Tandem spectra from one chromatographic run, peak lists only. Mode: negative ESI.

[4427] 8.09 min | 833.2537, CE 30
• 135.0293 → 7
• 150.0402 → 39
• 151.0248 → 2
• 151.0443 → 1
• 267.0723 → 40
• 268.0754 → 3
• 282.0832 → 100
• 283.0908 → 6
• 565.1727 → 1

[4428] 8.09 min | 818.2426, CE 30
• 135.0293 → 18
• 150.0403 → 18
• 267.0724 → 100
• 268.0753 → 7
• 282.0832 → 45
• 283.0871 → 4

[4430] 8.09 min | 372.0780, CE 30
• 60.9913 → 8
• 78.9571 → 19
• 88.9861 → 100
• 96.9677 → 8
• 115.0018 → 2
• 125.0449 → 2
• 128.0334 → 13
• 132.0280 → 1
• 145.0593 → 1
• 150.0400 → 5
• 151.0239 → 4
• 152.9934 → 2
• 160.0246 → 5
• 171.0041 → 6
• 210.9992 → 2
• 223.0465 → 1
• 228.9799 → 1
• 282.0831 → 5
• 283.0637 → 2
• 338.1339 → 2

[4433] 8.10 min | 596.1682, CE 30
• 68.9243 → 10
• 78.9571 → 100
• 96.9674 → 51
• 128.0328 → 13
• 134.0451 → 20
• 135.0295 → 16
• 143.0437 → 11
• 150.0403 → 41
• 267.0718 → 17
• 282.0840 → 15
• 306.0768 → 17
• 328.0441 → 23
• 345.0340 → 11
• 482.9625 → 12

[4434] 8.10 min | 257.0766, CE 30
• 59.0120 → 1
• 71.0118 → 1
• 80.0488 → 4
• 96.0435 → 6
• 98.0590 → 3
• 109.0149 → 1
• 122.0593 → 1
• 124.0385 → 53
• 125.0338 → 36
• 126.0288 → 1
• 132.0284 → 2
• 136.0384 → 1
• 142.0491 → 4
• 152.0696 → 1
• 154.0490 → 4
• 167.0444 → 52
• 168.0476 → 3
• 184.0596 → 3
• 214.0705 → 20
• 215.0739 → 1
• 257.0767 → 100

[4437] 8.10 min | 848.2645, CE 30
• 150.0402 → 36
• 151.0244 → 3
• 267.0721 → 2
• 282.0831 → 100
• 283.0664 → 6
• 283.0887 → 4
• 565.1724 → 1

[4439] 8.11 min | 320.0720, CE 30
• 61.9866 → 100
• 78.9572 → 6
• 96.9678 → 4
• 118.0495 → 2
• 125.0335 → 5
• 150.0403 → 14
• 195.0047 → 12
• 259.0763 → 2
• 282.0832 → 16
• 283.0872 → 2

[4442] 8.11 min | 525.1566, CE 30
• 78.9572 → 6
• 96.9677 → 4
• 128.0334 → 2
• 135.0294 → 34
• 143.0441 → 2
• 150.0404 → 1
• 267.0723 → 100
• 268.0755 → 8
• 282.0826 → 3

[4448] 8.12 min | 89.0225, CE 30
• 59.0121 → 1
• 60.9913 → 11
• 71.0120 → 2
• 87.0070 → 2
• 89.0225 → 100

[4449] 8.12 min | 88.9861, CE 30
• 59.0119 → 15
• 60.9913 → 100
• 71.0120 → 17
• 87.0069 → 13
• 88.9862 → 60

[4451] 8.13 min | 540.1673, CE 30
• 74.0227 → 1
• 78.9572 → 10
• 80.9633 → 1
• 96.9678 → 5
• 128.0335 → 4
• 133.0141 → 3
• 134.0453 → 3
• 143.0444 → 5
• 150.0403 → 82
• 151.0440 → 1
• 158.9231 → 2
• 210.0868 → 1
• 232.0275 → 2
• 254.0775 → 1
• 272.0873 → 3
• 272.9557 → 3
• 281.0882 → 3
• 282.0831 → 100
• 283.0859 → 9
• 306.0748 → 8
• 328.0444 → 3
• 426.0191 → 1

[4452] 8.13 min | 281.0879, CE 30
• 133.0137 → 5
• 135.0293 → 7
• 150.0403 → 100
• 281.0879 → 13

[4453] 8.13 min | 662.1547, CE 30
• 68.0098 → 3
• 78.9572 → 94
• 96.9678 → 21
• 125.0337 → 6
• 128.0335 → 9
• 143.0443 → 5
• 146.0802 → 5
• 179.0440 → 4
• 254.0771 → 6
• 272.0875 → 3
• 275.1059 → 14
• 277.1218 → 7
• 286.0483 → 5
• 309.0935 → 27
• 355.0716 → 4
• 357.0876 → 34
• 389.0596 → 51
• 390.0617 → 4
• 533.1141 → 4
• 564.1783 → 9
• 644.1442 → 5
• 662.1548 → 100

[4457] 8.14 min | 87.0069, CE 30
• 59.0119 → 6
• 70.0115 → 2
• 87.0069 → 100

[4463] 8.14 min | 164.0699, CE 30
• 72.0073 → 29
• 91.0533 → 2
• 147.0433 → 100
• 148.0467 → 8
• 164.0699 → 72

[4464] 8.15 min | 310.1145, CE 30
• 127.9422 → 2
• 133.0137 → 5
• 171.9323 → 2
• 178.0717 → 100
• 179.0755 → 6
• 220.0051 → 12
• 220.0820 → 1
• 221.0081 → 1
• 238.0158 → 2
• 263.9953 → 5
• 282.0058 → 7
• 310.1144 → 89

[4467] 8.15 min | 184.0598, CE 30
• 73.0274 → 5
• 74.0229 → 14
• 78.9574 → 12
• 84.0435 → 7
• 96.0435 → 8
• 96.0799 → 5
• 96.9677 → 19
• 98.0228 → 19
• 98.0589 → 5
• 99.0432 → 12
• 100.0020 → 13
• 110.0229 → 13
• 111.0307 → 100
• 112.0749 → 19
• 113.0590 → 9
• 117.0536 → 6
• 122.0592 → 40
• 123.0794 → 9
• 125.0463 → 24
• 140.0698 → 35
• 141.0903 → 29
• 184.0597 → 49

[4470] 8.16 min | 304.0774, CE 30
• 57.0838 → 1
• 58.0074 → 1
• 61.9866 → 100
• 78.9571 → 10
• 96.9676 → 2
• 107.9780 → 1
• 125.0337 → 7
• 126.0374 → 2
• 128.0330 → 5
• 176.0816 → 1
• 216.1821 → 1
• 258.0789 → 1
• 292.7159 → 1

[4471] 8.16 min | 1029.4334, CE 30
• 82.0353 → 3
• 82.0408 → 4
• 83.0120 → 9
• 85.0389 → 12
• 87.0069 → 4
• 88.0385 → 20
• 113.0225 → 2
• 126.0541 → 3
• 142.0491 → 17
• 180.1011 → 2
• 187.1071 → 5
• 222.1597 → 2
• 242.1859 → 3
• 266.1499 → 4
• 290.0869 → 2
• 355.1973 → 47
• 356.2006 → 5
• 738.3392 → 100
• 739.3412 → 22
• 985.4436 → 2
• 1011.4208 → 2
• 1029.4333 → 19

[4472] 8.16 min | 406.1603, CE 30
• 72.0072 → 3
• 78.9572 → 4
• 96.9677 → 7
• 128.0335 → 2
• 143.0443 → 4
• 147.0432 → 16
• 160.0055 → 2
• 164.0699 → 100
• 165.0732 → 6
• 241.0803 → 2
• 272.0866 → 2

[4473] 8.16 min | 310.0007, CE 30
• 127.9421 → 2
• 133.0136 → 5
• 171.9320 → 1
• 178.0717 → 100
• 179.0757 → 5
• 220.0051 → 13
• 220.0826 → 1
• 221.0074 → 1
• 238.0155 → 3
• 263.9954 → 5
• 266.0113 → 1
• 282.0060 → 8
• 283.0086 → 1

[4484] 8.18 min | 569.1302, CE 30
• 74.0229 → 6
• 78.9572 → 60
• 96.9677 → 61
• 99.0544 → 4
• 125.0336 → 12
• 128.0334 → 29
• 143.0443 → 35
• 145.0596 → 4
• 146.0439 → 5
• 153.0649 → 3
• 160.0056 → 14
• 177.0319 → 4
• 179.0444 → 15
• 210.0869 → 11
• 254.0770 → 23
• 262.0477 → 15
• 272.0879 → 25
• 288.0645 → 12
• 306.0752 → 100
• 307.0783 → 10
• 386.0412 → 4
• 569.1297 → 28

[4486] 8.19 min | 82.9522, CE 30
• 66.9574 → 4
• 67.9950 → 2
• 82.9523 → 100

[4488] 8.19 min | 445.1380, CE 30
• 74.0229 → 14
• 78.9573 → 7
• 86.0229 → 8
• 99.0545 → 9
• 128.0334 → 62
• 138.0544 → 7
• 143.0443 → 89
• 146.0439 → 10
• 153.0648 → 5
• 160.0055 → 19
• 167.0443 → 5
• 177.0321 → 10
• 179.0444 → 25
• 197.0552 → 6
• 210.0869 → 26
• 254.0770 → 37
• 272.0876 → 56
• 273.0904 → 7
• 288.0650 → 15
• 306.0752 → 100
• 307.0778 → 9
• 445.1392 → 19

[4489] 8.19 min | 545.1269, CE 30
• 78.9572 → 6
• 96.9678 → 2
• 125.0337 → 100
• 126.0373 → 3
• 176.9942 → 1
• 195.0048 → 11
• 275.0315 → 1
• 293.0418 → 3
• 321.0479 → 5
• 419.0845 → 14
• 420.0875 → 2
• 545.1269 → 22

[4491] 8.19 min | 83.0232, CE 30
• 66.9574 → 6
• 83.0232 → 100

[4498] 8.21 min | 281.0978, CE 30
• 61.9866 → 42
• 67.9676 → 4
• 133.0135 → 5
• 135.0292 → 2
• 150.0403 → 100
• 218.1017 → 1

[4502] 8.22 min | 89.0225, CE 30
• 59.0119 → 1
• 60.9913 → 7
• 71.0120 → 3
• 87.0069 → 3
• 89.0225 → 100

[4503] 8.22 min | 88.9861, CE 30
• 59.0120 → 29
• 60.9913 → 100
• 71.0120 → 47
• 87.0070 → 34
• 88.9862 → 58

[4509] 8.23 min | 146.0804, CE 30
• 58.9572 → 6
• 59.0118 → 3
• 71.0484 → 100
• 72.0073 → 6
• 72.0516 → 4
• 87.9233 → 16
• 99.0431 → 28
• 102.0331 → 4
• 102.0542 → 5
• 102.9468 → 36
• 116.0689 → 4
• 146.0805 → 72

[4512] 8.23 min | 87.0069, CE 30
• 53.0676 → 3
• 59.0121 → 10
• 60.0073 → 6
• 77.8815 → 4
• 87.0069 → 100

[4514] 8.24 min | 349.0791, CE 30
• 68.0905 → 1
• 78.9572 → 5
• 96.9676 → 1
• 103.9183 → 1
• 114.0543 → 2
• 115.9189 → 1
• 118.9418 → 2
• 124.9992 → 6
• 125.0338 → 100
• 126.0374 → 4
• 162.9317 → 2
• 205.0256 → 4
• 221.9074 → 1
• 223.0363 → 7
• 267.0188 → 1
• 282.0833 → 1
• 349.0793 → 5

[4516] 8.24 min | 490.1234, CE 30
• 78.9571 → 4
• 96.9676 → 2
• 103.9184 → 3
• 128.0332 → 1
• 129.9214 → 28
• 143.0442 → 2
• 148.9398 → 4
• 158.9607 → 2
• 168.9823 → 2
• 198.9921 → 2
• 241.0032 → 7
• 242.0090 → 2
• 270.0056 → 12
• 271.0136 → 100
• 272.0206 → 34
• 303.0149 → 2
• 304.0113 → 8
• 306.0754 → 2
• 346.0560 → 3
• 372.0354 → 2
• 412.2693 → 2
• 490.1230 → 5

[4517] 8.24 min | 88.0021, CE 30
• 59.0119 → 30
• 60.9913 → 100
• 71.0119 → 33
• 88.0021 → 36

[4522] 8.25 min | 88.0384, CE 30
• 59.0120 → 36
• 60.9913 → 100
• 71.0121 → 53
• 72.8963 → 6
• 88.0384 → 34

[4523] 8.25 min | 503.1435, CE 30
• 74.0229 → 5
• 86.0229 → 2
• 99.0543 → 4
• 128.0334 → 25
• 143.0443 → 38
• 146.0439 → 4
• 152.0698 → 5
• 153.0647 → 2
• 160.0055 → 13
• 167.0443 → 2
• 177.0323 → 5
• 179.0444 → 10
• 196.0596 → 2
• 197.0547 → 2
• 210.0867 → 11
• 254.0770 → 16
• 272.0877 → 25
• 288.0648 → 7
• 304.0592 → 5
• 306.0751 → 100
• 307.0778 → 7
• 503.1443 → 7

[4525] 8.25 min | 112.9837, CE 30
• 52.0175 → 2
• 57.0326 → 3
• 58.0279 → 3
• 68.9939 → 100
• 69.0328 → 15
• 70.0277 → 1
• 71.0120 → 2
• 71.0231 → 5
• 72.0071 → 7
• 72.9911 → 2
• 84.9887 → 2
• 85.0013 → 2
• 85.0275 → 16
• 86.0227 → 14
• 96.0072 → 15
• 112.9835 → 2

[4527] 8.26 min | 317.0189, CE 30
• 78.9573 → 11
• 96.9678 → 17
• 99.9238 → 8
• 103.9182 → 8
• 114.0542 → 35
• 116.0696 → 7
• 116.9268 → 10
• 128.0335 → 12
• 129.9214 → 52
• 148.9395 → 9
• 150.0402 → 8
• 156.0650 → 8
• 176.0006 → 8
• 181.0602 → 7
• 241.0034 → 9
• 269.0079 → 10
• 270.0060 → 51
• 271.0133 → 100
• 272.0211 → 73
• 282.0833 → 12
• 303.0143 → 21
• 304.0113 → 26

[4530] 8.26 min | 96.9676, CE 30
• 78.9572 → 100
• 96.9678 → 18

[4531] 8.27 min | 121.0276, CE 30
• 65.9967 → 1
• 66.0330 → 1
• 67.0283 → 1
• 79.0282 → 1
• 82.0153 → 1
• 94.0280 → 18
• 95.0230 → 1
• 108.0198 → 1
• 121.0276 → 100

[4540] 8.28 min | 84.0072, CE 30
• 57.0329 → 100
• 57.9916 → 22
• 68.9544 → 49
• 80.0880 → 9
• 84.0071 → 55

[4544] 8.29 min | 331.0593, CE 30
• 57.9739 → 100
• 331.0594 → 1

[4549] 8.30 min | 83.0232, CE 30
• 57.0327 → 1
• 66.9573 → 4
• 83.0232 → 100

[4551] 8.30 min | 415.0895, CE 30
• 78.9572 → 31
• 82.9523 → 44
• 96.9677 → 100
• 116.0485 → 2
• 128.0333 → 2
• 138.9784 → 14
• 168.9894 → 1
• 203.0810 → 19
• 204.0835 → 2
• 317.1143 → 2
• 353.0894 → 7
• 415.0891 → 7

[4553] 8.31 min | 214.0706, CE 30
• 57.0328 → 18
• 61.9864 → 8
• 68.0535 → 10
• 74.0229 → 28
• 78.9570 → 8
• 84.0435 → 9
• 98.0592 → 48
• 108.0433 → 5
• 114.0543 → 9
• 120.8948 → 6
• 122.8924 → 16
• 124.0382 → 12
• 126.0542 → 85
• 140.0101 → 10
• 152.0697 → 9
• 168.8716 → 6
• 169.8797 → 9
• 170.0441 → 100
• 171.0474 → 6
• 186.8959 → 22
• 197.1169 → 6
• 214.0706 → 41

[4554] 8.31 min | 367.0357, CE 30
• 57.9739 → 100
• 61.9865 → 5
• 78.9572 → 8
• 96.9677 → 6
• 166.9901 → 4
• 199.0166 → 14
• 204.0517 → 8
• 321.9971 → 1
• 331.0594 → 30
• 332.0618 → 3

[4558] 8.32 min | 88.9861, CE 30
• 59.0121 → 54
• 60.9913 → 100
• 71.0120 → 82
• 87.0069 → 67
• 88.9862 → 45

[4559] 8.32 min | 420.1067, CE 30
• 59.0122 → 23
• 61.9866 → 71
• 74.0228 → 18
• 78.9571 → 18
• 86.0227 → 7
• 86.9890 → 7
• 89.0228 → 25
• 96.9678 → 13
• 104.9997 → 16
• 125.0337 → 63
• 128.0334 → 100
• 131.0329 → 16
• 143.0442 → 80
• 145.0601 → 20
• 146.0436 → 15
• 160.0055 → 31
• 179.0441 → 28
• 210.0875 → 31
• 254.0774 → 43
• 272.0873 → 54
• 306.0767 → 11
• 420.1044 → 30

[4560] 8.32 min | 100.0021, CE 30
• 57.0328 → 33
• 59.0119 → 10
• 72.9913 → 75
• 73.0276 → 17
• 75.9819 → 2
• 100.0021 → 100

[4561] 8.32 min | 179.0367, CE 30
• 59.0121 → 1
• 72.9913 → 33
• 73.0275 → 1
• 75.0069 → 46
• 79.9555 → 2
• 85.0277 → 2
• 87.0068 → 1
• 87.9234 → 1
• 90.9225 → 1
• 90.9960 → 1
• 99.9237 → 1
• 103.9184 → 3
• 104.9259 → 1
• 109.0389 → 1
• 116.0696 → 1
• 120.8951 → 1
• 131.0330 → 12
• 134.9862 → 6
• 135.9108 → 1
• 137.0332 → 1
• 152.0446 → 1
• 179.0366 → 100

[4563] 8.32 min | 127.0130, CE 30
• 58.9217 → 5
• 82.0280 → 47
• 83.0486 → 5
• 84.0436 → 26
• 85.0387 → 48
• 86.0228 → 13
• 96.8937 → 5
• 99.0076 → 8
• 100.0386 → 8
• 127.0128 → 100

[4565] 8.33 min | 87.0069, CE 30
• 59.0121 → 4
• 62.1903 → 3
• 69.3971 → 9
• 69.4004 → 4
• 78.3869 → 3
• 79.3391 → 3
• 87.0069 → 100

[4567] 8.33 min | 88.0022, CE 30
• 59.0121 → 73
• 60.9913 → 100
• 71.0120 → 89
• 86.0930 → 10
• 88.0022 → 62

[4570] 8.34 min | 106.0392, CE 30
• 64.0050 → 5
• 64.0175 → 10
• 65.0128 → 27
• 65.9967 → 17
• 79.0283 → 1
• 87.9236 → 4
• 89.9239 → 1
• 103.9182 → 2
• 106.0392 → 100

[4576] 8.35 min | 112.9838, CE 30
• 68.9939 → 100
• 69.0327 → 12
• 70.0280 → 1
• 71.0120 → 2
• 71.0231 → 6
• 72.0073 → 4
• 72.9910 → 1
• 85.0276 → 10
• 86.0229 → 7
• 96.0070 → 10
• 112.9837 → 5

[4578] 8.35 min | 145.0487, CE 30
• 59.0119 → 1
• 81.0327 → 9
• 83.0484 → 100
• 84.0516 → 6
• 99.0425 → 1
• 99.0795 → 2
• 101.0589 → 98
• 101.9501 → 3
• 102.0331 → 6
• 102.0544 → 2
• 102.0623 → 8
• 115.9185 → 1
• 118.0392 → 6
• 119.0232 → 2
• 127.0381 → 2
• 128.0337 → 1
• 145.0488 → 44

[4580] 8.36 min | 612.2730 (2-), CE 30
• 87.0069 → 37
• 113.0222 → 4
• 114.0541 → 71
• 115.0573 → 4
• 126.0539 → 9
• 138.0536 → 5
• 142.0491 → 35
• 168.0649 → 5
• 170.0442 → 4
• 202.0712 → 4
• 214.1537 → 4
• 265.1657 → 6
• 283.1762 → 28
• 290.0870 → 42
• 291.0895 → 5
• 507.3255 → 7
• 551.3187 → 8
• 612.2725 → 100
• 673.2298 → 6
• 934.4598 → 31
• 935.4594 → 13
• 1110.4951 → 6

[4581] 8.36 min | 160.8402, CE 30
• 57.0327 → 2
• 59.0121 → 11
• 61.9866 → 3
• 65.9966 → 1
• 71.0120 → 5
• 73.0277 → 8
• 81.0327 → 1
• 83.0119 → 3
• 85.0276 → 10
• 87.0068 → 2
• 89.0225 → 12
• 97.0277 → 1
• 99.0430 → 1
• 101.0225 → 1
• 113.0223 → 2
• 118.0280 → 2
• 121.0264 → 1
• 131.0331 → 8
• 134.0340 → 3
• 134.0444 → 1
• 143.8632 → 5
• 160.8403 → 100

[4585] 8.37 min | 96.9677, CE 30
• 78.9572 → 100
• 96.9678 → 19

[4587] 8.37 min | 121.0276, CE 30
• 65.0127 → 1
• 65.9967 → 1
• 66.0330 → 1
• 67.0284 → 1
• 79.0282 → 2
• 82.0154 → 2
• 93.0327 → 1
• 94.0279 → 17
• 108.0197 → 1
• 121.0276 → 100

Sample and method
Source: Homo sapiens
Study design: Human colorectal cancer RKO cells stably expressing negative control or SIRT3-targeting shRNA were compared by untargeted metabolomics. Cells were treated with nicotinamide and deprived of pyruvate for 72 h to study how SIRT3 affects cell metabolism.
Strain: RKO
Material: colorectal cancer cells
Time: 72 h pyruvate deprivation
Treatment: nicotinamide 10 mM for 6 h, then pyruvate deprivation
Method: negative mode, HSS T3 reversed phase
Genotype: SIRT3 knockdown (shSIRT3)
Data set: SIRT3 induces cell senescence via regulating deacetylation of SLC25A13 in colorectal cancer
